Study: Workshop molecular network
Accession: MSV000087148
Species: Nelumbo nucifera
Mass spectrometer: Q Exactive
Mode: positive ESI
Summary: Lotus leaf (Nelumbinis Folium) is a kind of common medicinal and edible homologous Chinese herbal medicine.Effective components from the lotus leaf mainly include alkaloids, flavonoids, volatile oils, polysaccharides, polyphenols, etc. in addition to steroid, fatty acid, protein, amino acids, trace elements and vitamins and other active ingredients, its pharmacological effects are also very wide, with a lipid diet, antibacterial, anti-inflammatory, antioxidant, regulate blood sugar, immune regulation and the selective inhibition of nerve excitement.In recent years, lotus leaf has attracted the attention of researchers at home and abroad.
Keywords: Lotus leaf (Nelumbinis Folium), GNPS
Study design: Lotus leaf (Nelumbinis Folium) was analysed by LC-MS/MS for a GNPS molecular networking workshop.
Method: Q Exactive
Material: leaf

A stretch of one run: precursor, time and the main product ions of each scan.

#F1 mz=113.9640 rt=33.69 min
#mass	INTENSITY
56.965	0.05
62.024	0.07
69.070	0.05
70.958	0.03
71.030	1.00
72.028	0.12
72.938	0.47
79.055	0.03
80.035	0.16
81.996	0.06
82.995	0.05
89.002	0.06
90.948	0.07
91.001	0.30
92.000	0.16
97.065	0.03
98.008	0.03
113.964	0.06

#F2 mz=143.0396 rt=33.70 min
#mass	INTENSITY
56.965	0.11
60.958	0.04
60.987	0.08
61.008	0.04
70.013	0.35
78.998	0.09
79.018	1.00
84.960	0.23
86.026	0.02
88.023	0.36
97.008	0.07
101.950	0.03
102.013	0.18
118.967	0.03
120.024	0.94
121.027	0.02
121.966	0.07
122.019	0.04

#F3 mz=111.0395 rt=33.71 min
#mass	INTENSITY
55.055	0.02
56.965	0.10
67.055	0.03
69.070	0.03
70.013	0.03
70.958	0.04
70.981	0.02
72.938	0.05
77.999	0.18
79.018	0.08
87.004	1.00
88.005	0.18
88.023	0.04
89.002	0.07
96.010	0.08
97.010	0.08
98.008	0.04
109.101	0.03

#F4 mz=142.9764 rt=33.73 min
#mass	INTENSITY
56.965	0.11
60.958	0.04
60.987	0.08
61.008	0.02
70.013	0.32
78.997	0.09
79.018	1.00
84.960	0.23
86.026	0.02
88.023	0.37
97.008	0.08
101.950	0.03
102.013	0.16
118.967	0.03
120.024	0.99
121.027	0.02
121.966	0.05

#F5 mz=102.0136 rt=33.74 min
#mass	INTENSITY
56.965	1.00
58.066	0.03
60.045	0.10
61.008	0.03
61.040	0.02
70.013	0.23
79.018	0.56
88.023	0.19

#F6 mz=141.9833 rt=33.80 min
#mass	INTENSITY
56.965	0.12
60.958	0.04
60.987	0.08
61.008	0.03
70.013	0.32
78.998	0.08
79.018	1.00
84.960	0.04
86.026	0.02
88.023	0.38
97.008	0.07
100.025	0.02
101.950	0.02
102.013	0.18
116.972	0.03
118.967	0.03
120.024	0.98

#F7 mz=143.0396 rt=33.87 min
#mass	INTENSITY
56.965	0.09
60.958	0.04
60.987	0.09
61.008	0.02
70.013	0.32
78.998	0.09
79.018	0.96
84.960	0.24
88.024	0.36
97.008	0.07
101.950	0.03
102.013	0.21
118.968	0.03
120.024	1.00
121.027	0.02
121.966	0.08
122.019	0.03

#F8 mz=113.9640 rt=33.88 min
#mass	INTENSITY
56.965	0.05
62.024	0.08
69.070	0.05
70.958	0.03
71.030	1.00
72.028	0.14
72.938	0.49
80.035	0.18
81.996	0.08
82.995	0.06
83.038	0.03
89.002	0.06
90.948	0.06
91.001	0.30
92.000	0.21
98.008	0.03
100.025	0.03
113.964	0.05

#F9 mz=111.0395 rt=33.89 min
#mass	INTENSITY
56.965	0.08
67.055	0.03
69.070	0.03
70.013	0.03
70.958	0.03
72.938	0.05
77.999	0.17
79.018	0.08
87.004	1.00
88.005	0.18
88.023	0.05
89.002	0.06
96.010	0.10
97.010	0.07
98.008	0.04
109.101	0.02

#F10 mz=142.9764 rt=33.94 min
#mass	INTENSITY
56.965	0.10
60.958	0.04
60.987	0.08
61.008	0.03
70.013	0.30
78.997	0.09
79.018	0.91
84.960	0.22
86.026	0.03
88.023	0.36
97.008	0.09
101.950	0.03
102.013	0.17
118.967	0.03
120.023	1.00
121.027	0.03
121.966	0.05

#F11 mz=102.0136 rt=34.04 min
#mass	INTENSITY
56.965	1.00
58.066	0.03
60.045	0.09
61.008	0.02
70.013	0.22
79.018	0.52
88.023	0.17

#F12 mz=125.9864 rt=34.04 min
#mass	INTENSITY
56.965	0.04
60.958	0.07
71.952	0.02
72.010	0.05
81.015	0.17
81.070	0.02
83.013	0.02
84.016	0.04
84.960	1.00
90.020	0.07
93.021	0.02
102.970	0.05
124.039	0.03

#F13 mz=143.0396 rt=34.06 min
#mass	INTENSITY
56.965	0.11
60.958	0.04
60.987	0.08
61.008	0.03
70.013	0.35
78.998	0.09
79.018	1.00
84.960	0.21
88.023	0.36
97.008	0.06
101.950	0.02
102.013	0.18
118.967	0.02
120.024	0.90
121.027	0.02
121.966	0.06
122.019	0.04

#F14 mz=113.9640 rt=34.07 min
#mass	INTENSITY
55.055	0.03
56.966	0.05
62.024	0.08
69.070	0.06
71.030	1.00
72.028	0.12
72.938	0.47
80.035	0.17
81.996	0.08
82.014	0.03
82.995	0.06
89.002	0.07
90.948	0.06
91.001	0.32
92.000	0.18
98.008	0.04
100.025	0.03
113.964	0.05

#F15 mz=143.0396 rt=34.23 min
#mass	INTENSITY
56.965	0.10
60.958	0.03
60.987	0.06
61.008	0.03
70.013	0.35
78.997	0.07
79.018	1.00
84.960	0.17
86.026	0.02
88.023	0.36
97.008	0.06
101.950	0.02
102.013	0.16
118.967	0.02
120.023	0.79
121.966	0.05
122.019	0.03

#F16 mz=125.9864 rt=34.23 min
#mass	INTENSITY
56.965	0.03
60.958	0.05
72.010	0.04
81.015	0.16
81.070	0.02
83.013	0.03
84.016	0.03
84.960	1.00
90.020	0.07
102.971	0.05
124.039	0.03

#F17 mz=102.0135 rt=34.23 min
#mass	INTENSITY
56.965	1.00
58.066	0.03
60.045	0.09
70.013	0.22
79.018	0.49
88.023	0.17

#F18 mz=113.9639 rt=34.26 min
#mass	INTENSITY
56.965	0.05
62.024	0.09
69.070	0.06
70.958	0.03
71.030	1.00
72.028	0.14
72.938	0.47
78.037	0.03
79.055	0.03
80.035	0.18
81.996	0.07
82.995	0.05
89.002	0.07
90.948	0.07
91.001	0.32
92.000	0.21
98.007	0.04
113.964	0.06

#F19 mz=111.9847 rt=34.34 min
#mass	INTENSITY
55.055	0.03
56.965	0.15
69.070	0.05
70.013	0.04
70.958	0.08
70.981	0.05
72.938	0.12
77.013	0.03
77.999	0.17
79.018	0.11
87.004	1.00
88.005	0.29
88.023	0.08
89.002	0.15
91.001	0.03
96.010	0.10
97.010	0.14
98.008	0.06

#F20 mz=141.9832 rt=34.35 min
#mass	INTENSITY
56.965	0.12
60.958	0.03
60.987	0.07
61.008	0.03
70.013	0.36
78.997	0.08
79.018	1.00
84.960	0.04
88.023	0.39
97.008	0.07
100.024	0.02
101.950	0.03
102.013	0.19
116.972	0.04
118.967	0.03
120.023	0.99

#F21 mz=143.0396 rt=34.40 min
#mass	INTENSITY
56.965	0.10
60.958	0.04
60.987	0.08
61.008	0.03
70.013	0.34
78.998	0.10
79.018	1.00
84.960	0.22
88.023	0.40
97.008	0.07
101.950	0.03
102.013	0.18
118.967	0.03
120.024	0.91
121.027	0.02
121.966	0.07
122.019	0.04

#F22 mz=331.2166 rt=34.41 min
#mass	INTENSITY
74.097	0.03
84.960	0.12
87.044	0.03
98.984	0.75
99.081	0.05
116.107	0.03
121.065	0.03
123.116	0.04
176.989	0.03
195.092	0.05
202.108	0.03
219.897	0.04
226.180	0.06
237.908	0.07
270.204	0.03
284.919	0.04
286.237	0.04
331.216	1.00

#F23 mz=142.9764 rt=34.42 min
#mass	INTENSITY
56.965	0.11
60.958	0.03
60.987	0.07
61.008	0.03
70.013	0.34
78.997	0.07
79.018	1.00
84.960	0.20
86.026	0.03
88.023	0.38
97.008	0.07
101.950	0.03
102.013	0.16
118.967	0.03
120.023	0.91
121.027	0.02
121.966	0.04

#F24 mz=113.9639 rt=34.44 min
#mass	INTENSITY
56.965	0.04
62.024	0.07
69.070	0.05
71.030	1.00
72.028	0.13
72.938	0.39
80.035	0.18
81.034	0.03
81.996	0.06
82.014	0.03
82.995	0.04
83.038	0.03
89.002	0.06
90.948	0.05
91.001	0.28
92.000	0.18
98.008	0.04
113.964	0.04

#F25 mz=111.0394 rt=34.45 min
#mass	INTENSITY
55.055	0.02
56.965	0.11
67.055	0.03
69.070	0.03
70.013	0.02
70.958	0.04
70.981	0.03
72.938	0.04
77.999	0.17
79.018	0.09
87.004	1.00
88.005	0.21
88.023	0.04
89.002	0.08
90.948	0.02
96.010	0.08
97.010	0.08
98.008	0.04

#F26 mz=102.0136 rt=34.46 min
#mass	INTENSITY
56.965	1.00
58.066	0.03
60.045	0.09
61.008	0.03
61.040	0.02
70.013	0.21
79.018	0.52
88.023	0.19

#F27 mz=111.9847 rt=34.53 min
#mass	INTENSITY
55.055	0.04
56.965	0.16
69.070	0.05
70.013	0.04
70.958	0.08
70.981	0.06
71.061	0.04
72.938	0.10
77.013	0.03
77.999	0.17
79.018	0.14
87.004	1.00
88.005	0.29
88.024	0.07
89.002	0.13
96.010	0.11
97.010	0.16
98.007	0.07

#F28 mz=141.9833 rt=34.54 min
#mass	INTENSITY
56.965	0.13
60.958	0.04
60.987	0.07
61.008	0.02
70.013	0.35
78.998	0.08
79.018	1.00
84.960	0.04
88.023	0.37
97.008	0.07
100.025	0.02
101.950	0.03
102.013	0.18
116.972	0.03
118.967	0.03
120.024	0.95

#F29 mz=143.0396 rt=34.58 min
#mass	INTENSITY
56.965	0.09
60.958	0.03
60.987	0.05
61.008	0.04
70.013	0.35
78.997	0.06
79.018	1.00
84.960	0.14
88.023	0.36
97.008	0.04
102.013	0.14
120.024	0.64
121.966	0.05
122.019	0.02

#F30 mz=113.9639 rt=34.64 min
#mass	INTENSITY
56.965	0.05
62.024	0.08
69.070	0.05
70.958	0.04
71.030	1.00
72.028	0.13
72.938	0.48
80.035	0.17
81.996	0.09
82.995	0.05
83.038	0.03
89.002	0.07
90.948	0.06
91.001	0.31
92.000	0.22
97.065	0.03
98.007	0.03
113.964	0.05

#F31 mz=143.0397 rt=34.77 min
#mass	INTENSITY
56.965	0.12
60.958	0.04
60.987	0.07
61.008	0.03
70.013	0.36
78.998	0.09
79.018	1.00
84.960	0.20
88.023	0.38
97.008	0.07
101.950	0.02
102.013	0.20
118.967	0.03
120.024	0.93
121.027	0.02
121.966	0.07
122.019	0.04

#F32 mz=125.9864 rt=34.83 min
#mass	INTENSITY
56.965	0.03
60.958	0.06
72.010	0.04
81.015	0.16
81.070	0.03
83.013	0.03
84.016	0.04
84.960	1.00
90.020	0.08
102.970	0.05
109.101	0.02
124.039	0.04

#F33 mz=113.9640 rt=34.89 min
#mass	INTENSITY
56.965	0.04
62.024	0.05
69.070	0.04
71.030	1.00
72.028	0.13
72.938	0.38
79.055	0.03
80.035	0.19
81.996	0.08
82.014	0.03
82.995	0.04
89.002	0.06
90.948	0.05
91.001	0.30
92.000	0.18
98.008	0.03
100.024	0.03
113.964	0.04

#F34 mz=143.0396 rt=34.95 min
#mass	INTENSITY
56.965	0.10
60.958	0.04
60.987	0.07
61.008	0.03
70.013	0.35
78.998	0.09
79.018	1.00
84.960	0.20
88.023	0.39
97.008	0.07
101.950	0.03
102.013	0.18
118.967	0.03
120.024	1.00
121.027	0.02
121.966	0.07
122.019	0.03

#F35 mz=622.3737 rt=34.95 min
#mass	INTENSITY
105.070	0.11
121.065	0.02
219.174	1.00
220.178	0.15

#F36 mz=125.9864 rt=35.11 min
#mass	INTENSITY
56.965	0.04
60.958	0.07
72.010	0.05
81.015	0.19
81.070	0.03
83.013	0.04
84.016	0.04
84.960	1.00
90.020	0.08
102.970	0.06
124.039	0.03

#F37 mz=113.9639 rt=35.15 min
#mass	INTENSITY
56.965	0.04
62.024	0.08
69.070	0.05
71.030	1.00
72.028	0.13
72.938	0.32
79.055	0.03
80.035	0.17
81.996	0.07
82.995	0.04
89.002	0.05
90.948	0.04
91.001	0.30
92.000	0.19
97.065	0.03
98.008	0.03
100.024	0.03
113.964	0.04

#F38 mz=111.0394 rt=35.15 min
#mass	INTENSITY
55.055	0.03
56.965	0.08
67.055	0.04
69.070	0.05
70.958	0.03
72.938	0.05
77.999	0.16
79.018	0.07
86.007	0.02
87.004	1.00
88.005	0.22
88.023	0.04
89.002	0.09
96.010	0.09
97.010	0.09
98.007	0.04
109.101	0.02

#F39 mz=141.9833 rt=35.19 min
#mass	INTENSITY
56.965	0.12
60.958	0.03
60.987	0.05
61.008	0.03
70.013	0.34
78.998	0.06
79.018	1.00
84.960	0.02
86.026	0.02
88.023	0.37
97.008	0.05
102.013	0.13
116.972	0.02
118.968	0.02
120.024	0.71

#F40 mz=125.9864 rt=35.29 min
#mass	INTENSITY
56.965	0.04
60.958	0.08
71.952	0.02
72.010	0.05
81.015	0.23
81.070	0.03
83.013	0.04
84.016	0.04
84.960	1.00
90.020	0.09
102.970	0.06
109.101	0.02
124.039	0.03

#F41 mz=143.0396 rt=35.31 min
#mass	INTENSITY
56.965	0.11
60.958	0.03
60.987	0.07
61.008	0.03
70.013	0.37
78.998	0.07
79.018	1.00
84.960	0.15
86.026	0.02
88.023	0.38
97.008	0.06
101.950	0.02
102.013	0.14
118.967	0.02
120.024	0.78
121.966	0.06
122.019	0.03

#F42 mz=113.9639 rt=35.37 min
#mass	INTENSITY
56.965	0.04
62.024	0.06
69.070	0.04
70.958	0.03
71.030	1.00
72.028	0.13
72.938	0.35
80.035	0.18
81.996	0.08
82.995	0.05
83.038	0.03
89.002	0.06
90.948	0.05
91.001	0.30
92.000	0.19
98.008	0.05
100.024	0.03
113.964	0.04

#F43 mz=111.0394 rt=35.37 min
#mass	INTENSITY
55.055	0.03
56.965	0.09
67.055	0.03
69.070	0.05
70.013	0.02
70.958	0.05
70.981	0.03
72.938	0.05
77.999	0.16
79.018	0.07
87.004	1.00
88.005	0.21
88.023	0.05
89.002	0.11
96.010	0.11
97.010	0.10
98.008	0.03
109.101	0.02

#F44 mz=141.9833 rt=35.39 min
#mass	INTENSITY
56.965	0.11
60.958	0.03
60.987	0.05
61.008	0.03
70.013	0.33
78.998	0.07
79.018	1.00
84.960	0.03
88.023	0.38
97.008	0.05
101.950	0.02
102.013	0.16
116.972	0.02
118.967	0.03
120.024	0.82

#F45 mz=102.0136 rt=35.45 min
#mass	INTENSITY
56.965	1.00
58.066	0.03
60.045	0.12
61.008	0.02
61.040	0.02
70.013	0.23
79.018	0.52
88.023	0.18

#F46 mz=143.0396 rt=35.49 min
#mass	INTENSITY
56.965	0.10
60.958	0.04
60.987	0.08
61.008	0.03
70.013	0.34
78.997	0.08
79.018	1.00
84.960	0.16
88.023	0.36
97.008	0.06
101.950	0.02
102.013	0.16
118.967	0.03
120.024	0.83
121.027	0.02
121.966	0.06
122.019	0.03

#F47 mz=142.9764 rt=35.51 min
#mass	INTENSITY
56.965	0.11
60.958	0.03
60.987	0.05
61.008	0.03
70.013	0.33
78.997	0.07
79.018	1.00
84.960	0.13
86.026	0.02
88.023	0.38
97.008	0.06
102.013	0.12
118.967	0.02
120.024	0.74
121.966	0.04

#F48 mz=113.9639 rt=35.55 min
#mass	INTENSITY
56.965	0.03
62.024	0.07
69.070	0.05
71.030	1.00
72.028	0.14
72.938	0.30
79.055	0.03
80.035	0.17
81.996	0.06
82.995	0.05
83.038	0.03
89.002	0.06
90.948	0.04
91.001	0.28
92.000	0.19
98.007	0.03
100.024	0.03
113.964	0.04

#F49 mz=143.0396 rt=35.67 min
#mass	INTENSITY
56.965	0.11
60.958	0.03
60.987	0.07
61.008	0.03
70.013	0.37
78.998	0.07
79.018	1.00
84.960	0.14
86.026	0.02
88.023	0.38
97.008	0.05
102.013	0.16
118.967	0.02
120.024	0.75
121.027	0.02
121.966	0.07
122.019	0.03

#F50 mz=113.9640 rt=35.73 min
#mass	INTENSITY
55.055	0.02
56.965	0.03
62.024	0.08
69.070	0.04
71.030	1.00
72.028	0.13
72.938	0.29
80.035	0.17
81.033	0.03
81.996	0.07
82.995	0.05
89.002	0.05
90.948	0.04
91.001	0.31
92.000	0.19
98.008	0.03
100.025	0.02
113.964	0.03

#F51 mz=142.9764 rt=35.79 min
#mass	INTENSITY
56.965	0.10
60.958	0.03
60.987	0.06
61.008	0.02
70.013	0.32
78.998	0.07
79.018	1.00
84.960	0.14
86.026	0.02
88.023	0.38
97.008	0.07
102.013	0.14
118.967	0.02
120.024	0.81
121.027	0.02
121.966	0.04

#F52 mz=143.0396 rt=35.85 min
#mass	INTENSITY
56.965	0.10
60.958	0.03
60.987	0.06
61.008	0.03
70.013	0.37
78.997	0.06
79.018	1.00
84.960	0.12
86.026	0.02
88.023	0.38
97.008	0.04
102.013	0.14
120.023	0.63
121.966	0.05
122.019	0.03

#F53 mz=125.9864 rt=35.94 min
#mass	INTENSITY
56.965	0.03
60.958	0.09
72.010	0.05
81.015	0.21
81.070	0.03
83.013	0.03
84.016	0.04
84.960	1.00
90.020	0.11
102.970	0.06
109.101	0.02
124.039	0.03

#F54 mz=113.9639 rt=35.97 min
#mass	INTENSITY
56.966	0.03
62.024	0.09
69.070	0.05
70.958	0.03
71.030	1.00
72.028	0.14
72.938	0.33
79.055	0.03
80.035	0.16
81.996	0.09
82.995	0.06
89.002	0.06
90.948	0.05
91.001	0.38
92.000	0.23
97.065	0.03
98.007	0.03
113.964	0.03

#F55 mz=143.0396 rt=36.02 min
#mass	INTENSITY
56.965	0.09
60.958	0.03
60.987	0.05
61.008	0.03
70.013	0.35
78.998	0.06
79.018	1.00
84.960	0.11
86.026	0.02
88.023	0.37
97.008	0.04
102.013	0.13
118.967	0.02
120.024	0.62
121.966	0.05
122.019	0.02

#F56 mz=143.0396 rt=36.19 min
#mass	INTENSITY
56.965	0.10
60.958	0.03
60.987	0.06
61.008	0.03
70.013	0.33
78.998	0.06
79.018	1.00
84.960	0.11
86.026	0.02
88.023	0.37
97.008	0.05
102.013	0.12
120.024	0.63
121.966	0.05
122.019	0.03

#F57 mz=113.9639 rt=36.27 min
#mass	INTENSITY
56.965	0.03
62.024	0.08
69.070	0.05
71.030	1.00
72.028	0.15
72.938	0.25
79.055	0.02
80.035	0.19
81.996	0.08
82.014	0.03
82.995	0.06
89.002	0.06
90.948	0.04
91.001	0.33
92.000	0.17
98.008	0.03
100.025	0.04
113.964	0.03

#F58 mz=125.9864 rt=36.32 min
#mass	INTENSITY
56.965	0.04
60.958	0.10
69.070	0.02
71.952	0.02
72.010	0.06
81.015	0.26
81.070	0.04
83.013	0.05
84.016	0.04
84.960	1.00
90.020	0.12
92.018	0.02
93.020	0.03
102.970	0.07
109.101	0.03
124.039	0.04

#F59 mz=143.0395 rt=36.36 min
#mass	INTENSITY
56.965	0.10
60.958	0.03
60.987	0.05
61.008	0.03
70.013	0.33
78.997	0.06
79.018	1.00
84.960	0.10
86.026	0.02
88.023	0.39
97.008	0.04
102.013	0.12
118.967	0.02
120.024	0.62
121.966	0.05
122.019	0.03

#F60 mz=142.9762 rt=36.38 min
#mass	INTENSITY
56.965	0.10
60.958	0.03
60.987	0.05
61.008	0.02
70.013	0.31
78.998	0.07
79.018	1.00
84.960	0.12
88.023	0.38
97.008	0.07
102.013	0.12
118.967	0.02
120.024	0.76
121.966	0.04
